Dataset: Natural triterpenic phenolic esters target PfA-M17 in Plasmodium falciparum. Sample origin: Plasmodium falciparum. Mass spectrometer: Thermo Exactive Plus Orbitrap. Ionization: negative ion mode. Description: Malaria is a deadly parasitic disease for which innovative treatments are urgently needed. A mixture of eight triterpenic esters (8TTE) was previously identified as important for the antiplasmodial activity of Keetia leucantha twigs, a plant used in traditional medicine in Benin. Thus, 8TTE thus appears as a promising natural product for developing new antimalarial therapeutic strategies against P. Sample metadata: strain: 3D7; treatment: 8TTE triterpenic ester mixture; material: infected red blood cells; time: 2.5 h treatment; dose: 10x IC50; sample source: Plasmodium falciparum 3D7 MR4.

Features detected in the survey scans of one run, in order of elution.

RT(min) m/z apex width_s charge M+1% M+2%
1.16 157.993 1.1e6 9 - - -
1.16 141.028 1.1e6 3 - - -
1.17 141.013 2.8e6 10 - - -
1.17 169.047 1.5e6 18 - - -
1.17 223.013 6.9e5 10 - - -
1.17 305.013 5.5e5 9 - - -
1.17 141.040 4.8e5 5 - - -
1.18 158.988 2.2e6 2 - - -
1.18 553.035 5.6e5 13 - - -
1.19 141.062 1.2e6 7 - - -
1.19 223.014 7.2e5 7 - - -
1.21 715.036 4.6e6 14 1 21 6
1.21 797.039 1.4e6 20 1 25 -
1.21 651.004 5.4e5 9 - - -
1.21 779.998 5.3e5 9 - - -
1.22 389.029 1.1e6 13 1 18 -
1.22 772.011 7.0e5 9 1 28 -
1.22 140.778 6.7e5 3 - - -
1.22 723.023 5.3e5 11 1 22 -
1.22 584.975 4.8e5 10 1 24 -
1.22 747.986 4.3e5 10 1 61 -
1.23 127.001 5.2e5 7 - - -
1.23 169.047 1.8e6 6 1 7 -
1.23 251.050 4.9e5 9 - - -
1.24 418.973 3.9e6 7 1 11 13
1.24 500.975 3.8e6 7 1 14 10
1.24 582.978 3.5e6 9 1 21 -
1.24 664.981 3.2e6 9 1 16 11
1.24 336.970 2.7e6 9 1 9 16
1.24 552.034 2.5e6 11 - - -
1.24 102.056 2.1e6 2 - - -
1.24 746.984 1.9e6 10 - - -
1.24 598.952 5.8e5 7 - - -
1.24 762.957 4.7e5 10 1 24 28
1.25 254.967 5.7e5 9 - - -
1.25 680.954 5.5e5 8 1 21 23
1.26 140.970 1.2e6 2 - - -
1.26 512.069 8.2e5 3 1 14 -
1.26 594.072 5.9e5 3 - - -
1.26 364.038 5.8e5 3 - - -
1.26 446.041 5.4e5 3 - - -
1.26 610.046 4.7e5 3 - - -
1.26 528.043 4.6e5 3 - - -
1.27 236.064 4.3e6 4 - - -
1.27 266.061 2.8e6 3 1 9 -
1.27 348.064 2.4e6 3 1 10 -
1.27 201.025 1.7e6 9 - - -
1.27 430.067 1.3e6 3 1 15 -
1.27 318.067 9.8e5 3 1 12 -
1.27 255.106 6.7e5 4 - - -
1.27 400.070 5.5e5 3 - - -
1.27 200.032 5.4e5 3 - - -
1.28 131.046 4.0e6 2 1 17 -
1.28 173.104 1.8e6 4 1 6 -
1.28 320.033 7.2e5 2 - - -
1.28 350.043 5.5e5 2 - - -
1.28 402.035 5.3e5 2 - - -
1.28 377.054 4.9e5 2 - - -
1.29 213.048 4.2e6 2 1 5 1
1.29 104.035 4.0e6 2 1 6 -
1.29 156.027 3.9e6 2 1 4 -
1.29 309.067 1.6e6 2 - - -
1.29 252.045 1.3e6 2 - - -
1.29 268.040 1.1e6 3 - - -
1.29 295.051 1.0e6 2 - - -
1.29 238.030 9.6e5 3 - - -
1.29 334.048 9.4e5 2 - - -
1.29 217.002 6.4e5 2 - - -
1.29 391.070 6.2e5 2 - - -
1.29 483.099 5.9e5 2 - - -
1.29 416.051 4.3e5 2 - - -
1.29 165.077 4.2e5 3 - - -
1.30 263.096 2.5e6 3 1 13 8
1.30 119.034 1.9e6 2 - - -
1.30 321.079 1.7e6 2 1 12 -
1.30 401.096 1.7e6 2 - - -
1.30 334.124 1.3e6 2 - - -
1.30 200.053 1.2e6 2 - - -
1.30 282.118 9.7e5 2 - - -
1.30 272.085 9.4e5 2 - - -
1.30 334.104 9.1e5 3 - - -
1.30 242.075 8.7e5 2 - - -
1.30 335.067 8.5e5 3 1 10 -
1.30 215.064 7.3e5 2 - - -
1.30 299.096 6.6e5 2 - - -
1.30 258.070 4.8e5 2 - - -
1.30 193.064 4.8e5 3 - - -
1.30 212.053 4.5e5 2 - - -
1.30 231.059 4.4e5 2 - - -
1.31 311.108 3.3e6 3 1 10 16
1.31 89.024 2.6e6 2 - - -
1.31 254.087 2.6e6 2 1 7 26
1.31 405.141 2.3e6 2 - - -
1.31 113.035 2.1e6 3 - - -
1.31 155.001 1.7e6 5 1 4 4
1.31 348.120 1.6e6 2 - - -
1.31 127.051 1.5e6 3 1 4 -
1.31 364.115 1.4e6 2 1 13 -
1.31 391.126 1.1e6 2 - - -
1.31 214.048 9.8e5 3 1 5 -
1.31 310.113 8.1e5 8 - - -
1.31 392.160 7.4e5 3 1 15 -
1.31 378.130 6.6e5 2 - - -
1.31 128.035 5.3e5 6 - - -
1.31 114.019 4.8e5 3 - - -
1.31 269.087 4.2e5 7 - - -
1.32 130.050 4.5e6 5 1 6 15
1.32 369.143 2.8e6 3 1 12 4
1.32 180.059 1.9e6 3 - - -
1.32 333.078 1.4e6 3 1 7 5
1.32 513.144 5.1e5 3 - - -
1.33 146.065 2.1e6 6 1 14 -
1.33 735.268 8.2e5 4 1 31 17
1.33 131.034 7.3e5 3 - - -
1.34 101.024 1.5e6 3 1 8 -
1.35 119.034 3.4e6 3 - - -
1.35 238.088 2.1e6 9 - - -
1.35 238.091 1.6e6 11 - - -
1.35 507.185 4.8e5 6 - - -
1.36 89.024 4.6e6 3 1 4 -
1.36 713.286 1.7e6 4 1 26 9
1.36 149.045 7.9e5 5 - - -
1.37 161.045 4.1e6 10 1 7 1
1.37 113.024 2.8e6 6 1 6 -
1.37 180.059 2.4e6 2 1 3 -
1.37 101.024 1.8e6 4 1 7 -
1.37 359.118 1.6e6 6 1 13 -
1.37 419.169 5.3e5 8 1 23 -
1.37 87.008 4.4e5 9 - - -
1.38 237.084 3.2e6 7 - - -
1.38 143.034 2.5e6 6 - - -
1.38 236.571 4.2e5 5 2 49 -
1.39 658.254 1.7e6 6 1 27 8
1.39 477.174 1.3e6 7 1 17 7
1.39 237.116 8.5e5 6 1 8 -
1.39 236.991 7.0e5 7 - - -
1.40 600.219 1.1e6 7 1 22 5
1.40 237.067 4.9e5 7 - - -
1.41 141.016 3.4e6 3 - - -
1.41 88.040 2.4e6 3 - - -
1.41 310.124 7.9e5 5 1 14 -
1.41 328.127 6.9e5 9 1 14 -
1.41 149.045 6.8e5 5 1 9 -
1.41 271.105 5.0e5 8 - - -
1.41 368.159 4.4e5 6 - - -
1.42 114.056 2.2e6 2 - - -
1.42 130.062 9.7e5 7 1 7 -
1.43 320.074 4.0e6 10 - - -
1.43 422.142 2.8e6 10 1 14 3
1.43 143.034 1.8e6 2 - - -
1.43 101.024 9.8e5 5 - - -
1.43 603.221 6.0e5 10 1 21 -
1.43 88.040 2.3e6 5 - - -
1.43 215.032 9.0e5 9 1 11 -
1.43 561.174 8.5e5 9 1 16 -
1.44 323.077 2.8e6 14 - - -
1.44 281.030 8.7e5 13 1 6 -
1.44 313.127 5.2e5 8 1 14 -
1.45 294.118 1.4e6 11 1 13 -
1.45 425.144 1.4e6 14 - - -
1.45 143.034 1.3e6 3 - - -
1.45 297.121 8.3e5 7 1 13 -
1.46 387.143 4.7e5 7 1 16 -
1.47 113.024 1.2e6 7 - - -
1.47 272.089 7.8e5 14 - - -
1.47 458.180 6.7e5 10 - - -
1.47 169.046 5.3e5 15 - - -
1.48 114.056 4.5e6 5 - - -
1.48 130.050 1.2e6 7 - - -
1.49 222.014 5.3e5 3 - - -
1.50 215.032 1.0e6 8 - - -
1.53 145.061 4.4e6 4 - - -
1.53 154.062 5.2e5 4 1 8 -
1.59 154.062 6.8e5 10 - - -
1.60 116.071 1.1e6 2 - - -
1.61 222.014 1.4e6 9 - - -
1.61 324.082 1.2e6 12 1 9 -
1.64 156.990 1.6e6 12 - - -
1.65 296.134 4.5e6 6 1 12 2
1.66 299.137 2.3e6 6 1 11 -
1.67 255.132 2.0e6 5 1 11 -
1.67 376.151 5.7e5 6 1 14 4
1.67 310.150 4.2e5 5 1 15 -
1.69 116.928 6.0e5 16 - - -
1.70 280.077 6.0e5 10 1 12 -
1.71 128.071 1.8e6 2 - - -
1.71 271.021 1.0e6 10 1 8 -
1.71 393.069 4.3e5 9 1 15 -
1.72 211.000 1.4e6 10 1 6 1
1.73 497.185 4.6e5 8 1 19 -
1.75 217.002 6.4e5 9 - - -
1.77 87.045 4.6e6 4 - - -
1.77 210.074 1.9e6 7 1 10 1
1.83 96.969 6.9e5 20 - - -
1.85 116.928 8.6e5 10 - - -
1.86 168.066 2.6e6 5 - - -
1.90 223.019 3.1e6 56 1 7 1
1.91 156.990 2.1e6 14 - - -
1.91 305.022 9.8e5 19 - - -
1.91 96.969 7.2e5 4 - - -
1.92 168.066 3.0e6 10 - - -
1.92 116.928 9.8e5 4 - - -
1.96 156.990 2.0e6 35 1 5 -
1.96 201.025 5.0e5 30 1 13 15
1.98 148.043 1.5e6 2 - - -
2.05 297.094 4.5e5 4 1 11 9
2.06 319.076 1.0e6 5 1 10 8
2.06 312.049 8.3e5 8 1 10 6
2.06 246.020 4.9e5 7 1 8 6
2.08 96.969 6.9e5 5 - - -
2.13 155.001 6.2e5 7 - - -
2.14 149.046 5.4e5 4 - - -
2.16 87.045 4.4e6 2 - - -
2.18 116.928 1.2e6 18 - - -
2.22 409.098 1.0e6 24 - - -
2.27 335.088 8.7e5 5 1 10 4
2.41 217.002 1.4e6 46 - - -
2.42 87.045 4.7e6 2 - - -
2.45 201.025 4.8e5 20 - - -
2.46 130.087 6.3e5 2 - - -
2.48 116.928 1.3e6 4 - - -
2.48 155.001 6.2e5 26 1 3 -
2.52 116.928 1.4e6 6 - - -
2.52 294.092 8.7e5 16 1 11 -
2.52 96.969 7.7e5 16 - - -
2.52 188.045 4.2e5 4 - - -
2.55 365.166 4.6e5 9 - - -
2.57 261.181 2.0e6 5 1 13 -
2.57 228.063 6.9e5 21 1 9 -
2.57 436.239 6.8e5 6 1 21 -
2.57 310.150 6.1e5 8 1 13 -
2.57 299.137 5.1e5 6 1 12 8
2.57 188.045 5.0e5 5 1 8 32
2.58 87.045 4.1e6 2 - - -
2.58 116.928 1.3e6 2 - - -
2.60 87.045 4.0e6 4 - - -
2.61 213.093 6.1e5 15 - - -
2.62 116.928 1.2e6 9 - - -
2.64 155.001 5.0e5 2 - - -
2.66 333.048 9.2e5 6 1 13 -
2.68 87.045 3.9e6 2 - - -
2.68 223.019 1.2e6 9 1 8 1
2.69 217.002 1.2e6 9 - - -
2.69 156.990 1.0e6 11 - - -
2.73 150.041 8.3e5 5 1 7 -
2.75 174.956 8.9e5 75 - - -
2.76 87.045 4.1e6 8 - - -
2.76 436.239 4.8e5 5 1 16 -
2.76 299.137 4.7e5 5 1 11 7
2.78 261.181 2.7e6 5 1 15 1
2.78 226.074 1.2e6 8 1 7 4
2.78 310.150 4.8e5 9 1 15 -
2.79 203.066 6.9e5 4 - - -
2.80 130.098 5.5e5 3 1 6 -
2.81 130.076 4.7e5 3 - - -
2.82 333.142 2.2e6 7 1 18 1
2.82 311.160 2.1e6 6 1 16 -
2.82 203.066 8.7e5 5 1 8 3
2.85 87.045 4.3e6 6 - - -
2.85 383.121 2.5e6 6 1 19 2
2.85 361.139 2.0e6 6 1 22 2
2.85 116.928 1.5e6 13 - - -
2.85 276.053 6.4e5 9 1 9 4
2.87 174.956 5.6e5 3 - - -
2.88 262.069 2.0e6 9 1 13 1
2.93 135.031 2.3e6 2 - - -
2.95 96.969 6.9e5 8 - - -
2.96 189.051 3.9e6 11 1 7 -
2.98 87.045 3.8e6 2 - - -
2.99 316.104 5.4e5 5 1 16 -
3.02 217.033 2.2e6 10 1 8 1
3.02 136.034 1.5e6 8 1 2 -
3.02 293.051 1.1e6 7 1 10 -
3.02 92.025 6.4e5 8 1 7 -
3.04 87.045 4.1e6 3 - - -
3.07 87.045 4.1e6 2 - - -
3.10 246.072 4.5e5 9 1 10 -
3.12 87.045 4.4e6 6 1 5 -
3.13 116.928 1.4e6 4 - - -
3.14 96.969 6.9e5 10 - - -
3.14 219.061 4.7e5 10 1 9 4
3.15 217.002 1.7e6 22 1 7 -
3.15 134.047 1.0e6 7 1 5 -
3.15 223.019 1.0e6 20 1 7 2
3.15 155.001 7.1e5 25 - - -
3.16 146.045 2.9e6 2 - - -
3.16 201.025 5.4e5 23 - - -
3.17 87.045 4.3e6 2 - - -
3.19 87.045 4.3e6 8 - - -
3.19 128.035 7.6e5 2 - - -
3.19 168.027 7.1e5 2 - - -
3.19 375.151 5.2e5 13 1 15 -
3.20 116.928 1.4e6 3 - - -
3.21 250.030 5.9e5 4 1 8 -
3.22 128.035 3.6e6 2 - - -
3.22 160.935 4.7e5 12 - - -
3.23 228.048 2.4e6 7 1 7 1
3.23 168.027 1.1e6 4 1 6 -
3.23 102.056 6.9e5 2 - - -
3.25 116.928 1.5e6 4 - - -
3.25 337.062 7.2e5 13 - - -
3.27 146.042 9.4e5 7 - - -
3.27 146.057 7.1e5 3 - - -
3.28 484.114 4.3e5 24 1 21 -
3.31 102.056 1.8e6 5 - - -
3.31 174.956 6.1e5 26 - - -
3.32 331.054 5.6e5 23 - - -
3.33 87.045 4.0e6 6 - - -
3.35 146.042 2.9e6 6 1 6 -
3.35 102.056 2.4e6 2 - - -
3.35 146.033 1.2e6 3 1 7 -
3.35 146.026 5.2e5 5 - - -
3.36 146.057 7.7e5 3 - - -
3.37 146.040 5.8e5 10 - - -
3.37 146.093 1.1e6 6 1 7 -
3.37 316.083 1.0e6 23 - - -
3.37 146.052 4.5e5 7 - - -
3.37 145.794 4.3e5 4 - - -
3.37 119.034 4.2e5 17 - - -
3.38 87.045 4.2e6 6 - - -
3.38 102.056 2.8e6 2 1 5 -
3.39 245.970 6.7e5 20 - - -
3.42 373.208 1.3e6 9 1 17 -
3.43 147.042 1.1e6 15 1 8 -
3.45 145.794 5.7e5 5 1 9 -
3.45 146.069 4.3e5 6 1 10 -
3.46 102.056 2.7e6 5 1 5 -
3.46 146.032 1.1e6 3 1 5 -
3.46 244.022 1.0e6 27 - - -
3.46 146.051 6.4e5 6 - - -
3.48 87.045 4.1e6 8 - - -
3.48 146.058 9.2e5 4 - - -
3.49 116.928 1.3e6 10 - - -
3.53 168.027 5.4e5 5 - - -
3.54 146.094 4.2e5 7 - - -
3.55 148.049 1.8e6 3 - - -
3.57 243.097 8.0e5 10 1 9 -
3.58 141.016 2.1e6 5 - - -
3.60 217.002 6.7e5 3 - - -
3.63 141.016 2.8e6 3 - - -
3.64 87.045 3.4e6 3 - - -
3.64 141.016 3.6e6 3 - - -
3.66 228.048 2.2e6 16 1 8 2
3.66 168.027 9.8e5 14 1 6 -
3.70 87.045 3.8e6 2 - - -
3.71 141.016 4.2e6 5 - - -
3.71 174.956 5.4e5 16 - - -
3.72 250.030 4.6e5 12 1 8 -
3.74 87.045 3.8e6 4 - - -
3.74 132.030 6.3e5 2 - - -
3.74 130.087 4.5e5 16 - - -
3.77 128.035 1.1e6 3 - - -
3.77 155.001 7.1e5 17 - - -
3.77 96.969 5.7e5 19 - - -
3.78 141.016 4.6e6 4 1 5 1
3.78 217.002 1.6e6 16 1 7 1
3.78 201.025 4.7e5 17 1 7 14
3.78 156.990 4.3e5 15 1 5 9
3.79 223.019 5.3e5 10 1 7 -
3.81 141.016 4.1e6 2 - - -
3.83 137.040 1.2e6 3 - - -
3.84 301.064 4.8e5 7 1 9 -
3.87 214.032 2.0e6 7 1 7 -
3.88 88.040 2.1e6 3 - - -
3.89 115.003 1.7e6 4 - - -
3.91 133.033 3.4e6 3 1 16 -
3.91 115.003 1.7e6 2 - - -
3.92 137.040 3.4e6 4 - - -
3.92 146.045 2.6e6 3 - - -
3.92 141.016 2.1e6 2 - - -
3.93 88.040 3.2e6 3 - - -
3.93 250.092 7.3e5 13 1 11 2
3.94 146.045 2.4e6 5 - - -
3.94 115.003 2.4e6 2 1 6 -
3.94 114.019 8.2e5 6 - - -
3.94 116.928 8.0e5 6 - - -
3.94 134.034 7.7e5 3 - - -
3.95 87.045 3.6e6 5 - - -
3.95 88.040 3.8e6 3 - - -
3.96 87.045 3.7e6 6 1 4 -
3.96 382.172 1.2e6 7 1 16 2
3.97 114.019 9.1e5 2 - - -
3.97 230.006 4.6e5 6 - - -
3.99 115.003 3.2e6 4 1 6 1
3.99 265.067 1.3e6 6 1 12 -
3.99 114.019 1.1e6 2 - - -
4.02 88.040 4.5e6 6 1 4 -
4.04 115.003 3.3e6 5 - - -
4.04 265.067 1.4e6 3 - - -
4.04 114.019 1.1e6 6 - - -
4.04 292.059 8.3e5 18 1 5 -
4.04 230.006 4.2e5 3 - - -
4.05 288.052 4.9e5 18 1 17 -
4.06 115.003 3.1e6 2 - - -
4.06 116.928 7.8e5 5 - - -
4.09 88.040 3.5e6 4 - - -
4.09 115.003 2.4e6 4 - - -
4.10 174.956 4.9e5 5 - - -
4.11 87.045 3.6e6 4 1 5 -
4.13 87.045 3.2e6 2 1 5 -
